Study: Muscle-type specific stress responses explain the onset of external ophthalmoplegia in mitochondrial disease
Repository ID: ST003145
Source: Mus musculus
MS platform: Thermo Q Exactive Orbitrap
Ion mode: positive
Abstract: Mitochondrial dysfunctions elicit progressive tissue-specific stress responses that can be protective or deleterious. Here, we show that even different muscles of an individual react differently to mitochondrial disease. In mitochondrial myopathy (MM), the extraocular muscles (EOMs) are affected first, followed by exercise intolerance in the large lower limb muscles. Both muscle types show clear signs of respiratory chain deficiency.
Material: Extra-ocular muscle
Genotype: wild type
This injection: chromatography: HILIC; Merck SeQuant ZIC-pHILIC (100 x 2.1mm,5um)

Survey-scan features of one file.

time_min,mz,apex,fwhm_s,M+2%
4.89,71.049,1.2e5,13,-
4.89,203.103,1.2e5,21,-
4.89,262.165,1.1e5,22,-
4.91,58.065,3.9e5,48,-
4.91,338.341,3.9e5,57,-
4.91,304.318,3.8e5,30,-
4.91,232.166,3.6e5,13,-
4.91,233.152,1.6e5,19,-
4.91,201.112,1.4e5,51,-
4.91,199.097,1.2e5,20,-
4.92,91.054,3.9e5,31,-
4.92,234.077,2.8e5,12,-
4.92,260.095,2.6e5,16,-
4.92,158.092,2.1e5,21,-
4.92,245.150,1.8e5,51,-
4.92,299.258,1.3e5,33,-
4.92,91.052,1.2e5,29,-
4.92,283.104,1.1e5,13,-
4.94,194.085,1.7e6,72,4
4.94,205.118,3.1e5,23,-
4.94,419.131,2.9e5,43,-
4.94,206.102,1.3e5,34,-
4.94,121.101,1.1e5,31,-
4.96,113.035,7.5e5,13,-
4.96,376.233,5.7e5,45,-
4.96,250.051,3.3e5,21,-
4.96,276.126,2.3e5,16,-
4.96,331.002,1.9e5,60,-
4.96,261.181,1.8e5,23,-
4.96,304.323,1.8e5,14,-
4.96,318.279,1.4e5,20,-
4.96,225.062,1.3e5,9,-
4.96,290.135,1.2e5,13,-
4.98,69.045,2.5e6,20,-
4.98,143.070,2.7e5,29,-
4.98,315.158,1.3e5,20,-
5.00,59.061,1.8e6,13,-
5.00,253.128,5.8e5,15,-
5.00,229.118,1.1e5,12,-
5.02,132.077,2.5e5,8,-
